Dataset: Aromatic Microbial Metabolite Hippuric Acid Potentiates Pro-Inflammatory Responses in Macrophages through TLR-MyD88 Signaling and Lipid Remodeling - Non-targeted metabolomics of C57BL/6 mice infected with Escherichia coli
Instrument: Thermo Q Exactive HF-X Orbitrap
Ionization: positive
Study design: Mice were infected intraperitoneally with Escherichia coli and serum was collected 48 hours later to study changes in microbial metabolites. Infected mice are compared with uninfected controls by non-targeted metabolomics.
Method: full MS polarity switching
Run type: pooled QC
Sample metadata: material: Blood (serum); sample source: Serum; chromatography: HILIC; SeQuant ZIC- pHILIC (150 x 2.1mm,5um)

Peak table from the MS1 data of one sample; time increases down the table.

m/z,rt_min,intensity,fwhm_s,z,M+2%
85.0286,5.82,2.8e6,9,-,-
258.1088,5.82,5.4e5,10,-,-
233.1137,5.82,4.9e5,47,-,-
120.0658,5.82,3.8e5,14,-,-
59.0495,5.82,2.8e5,7,-,-
241.1551,5.84,1.7e6,114,-,-
126.0665,5.84,6.6e5,20,-,-
179.0052,5.84,5.5e5,21,-,-
520.3405,5.84,4.5e5,7,-,-
155.0455,5.84,4.4e5,38,-,-
123.1171,5.84,3.4e5,8,-,-
118.1059,5.84,3.2e5,5,-,-
332.1860,5.84,3.1e5,20,-,-
118.0758,5.86,2.4e6,5,-,-
292.1507,5.86,1.7e6,27,-,-
220.1184,5.86,8.3e5,27,-,-
462.1472,5.86,4.1e5,19,-,-
161.0964,5.86,3.2e5,9,-,-
114.0553,5.87,6.4e5,48,-,-
117.7140,5.87,6.3e5,10,-,-
84.0446,5.89,2.4e6,46,-,-
262.1653,5.89,2.1e6,21,1,-
211.0694,5.89,1.4e6,38,-,-
147.0557,5.89,3.7e5,48,-,-
445.1654,5.89,3.7e5,12,-,-
249.1854,5.89,3.5e5,54,-,-
332.3315,5.89,3.1e5,18,-,-
111.0443,5.89,2.9e5,9,-,-
174.1129,5.91,7.2e5,29,-,-
111.0669,5.91,5.1e5,5,-,-
242.1583,5.91,3.6e5,9,-,-
213.0947,5.91,2.8e5,17,-,-
60.0447,5.91,2.7e5,37,-,-
172.0607,5.93,1.4e6,34,-,-
143.1070,5.93,6.2e5,106,-,-
123.0555,5.93,4.5e5,34,-,-
183.1020,5.93,3.6e5,42,-,-
204.0994,5.95,1.1e6,10,-,-
118.4605,5.95,1.0e6,19,-,-
204.1415,5.95,5.4e5,6,-,-
251.0472,5.95,3.6e5,27,-,-
420.3196,5.95,3.3e5,16,-,-
536.1661,5.97,6.1e5,44,-,-
118.0945,5.99,3.7e6,7,-,-
118.0764,5.99,2.2e6,6,-,-
118.0926,5.99,2.1e6,10,-,-
129.0661,5.99,1.6e6,38,-,-
204.1394,5.99,1.3e6,4,-,-
321.2024,5.99,1.0e6,11,-,-
193.1552,5.99,8.3e5,15,-,-
171.0768,5.99,7.7e5,37,-,-
204.1050,5.99,7.3e5,18,-,-
154.0727,5.99,4.0e5,15,-,-
168.0692,5.99,3.8e5,8,-,-
118.0967,6.01,4.6e6,4,-,-
204.1176,6.01,4.6e6,19,-,-
204.1288,6.01,4.2e6,15,-,-
204.1474,6.01,1.7e6,8,-,-
118.0809,6.01,1.6e6,20,-,-
172.0608,6.01,1.5e6,11,-,-
132.1121,6.01,5.9e5,22,-,-
152.0710,6.01,4.5e5,11,-,-
158.0815,6.01,3.5e5,20,-,-
202.2116,6.02,1.6e6,12,-,-
59.0731,6.02,9.8e5,20,-,-
370.2342,6.04,1.4e6,38,-,-
496.3406,6.04,1.1e6,15,-,-
58.0646,6.04,9.3e5,15,-,-
162.0553,6.04,6.3e5,27,-,-
144.1386,6.04,3.9e5,22,-,-
119.0836,6.06,4.5e6,21,-,-
58.0653,6.06,2.3e6,19,-,-
51.2809,6.06,8.2e5,15,-,-
131.0536,6.06,5.8e5,20,-,-
169.1267,6.06,5.6e5,22,-,-
51.2813,6.06,5.2e5,24,-,-
228.1236,6.06,4.2e5,7,-,-
204.9742,6.06,3.6e5,26,-,-
203.2782,6.06,3.4e5,24,-,-
51.0301,6.08,7.2e6,17,-,-
195.1232,6.08,6.1e6,74,-,-
51.0305,6.08,5.7e6,19,-,-
118.0761,6.08,4.6e6,7,-,-
235.1657,6.08,3.5e6,12,-,-
205.1212,6.08,2.8e6,17,-,-
118.0942,6.08,2.3e6,6,-,-
320.1820,6.08,1.8e6,19,-,-
263.1971,6.08,6.2e5,12,-,-
59.0726,6.08,4.6e5,15,-,-
118.0772,6.10,2.6e6,15,-,-
145.0499,6.10,1.9e6,16,-,-
300.2022,6.10,7.3e5,111,-,-
132.0928,6.10,6.9e5,16,-,-
326.3786,6.10,5.2e5,63,-,-
206.0453,6.10,4.9e5,30,-,-
204.1190,6.12,5.2e6,11,-,-
118.0916,6.12,2.2e6,6,-,-
118.0961,6.12,1.9e6,9,-,-
204.1128,6.12,1.4e6,8,-,-
204.1351,6.12,1.0e6,11,-,-
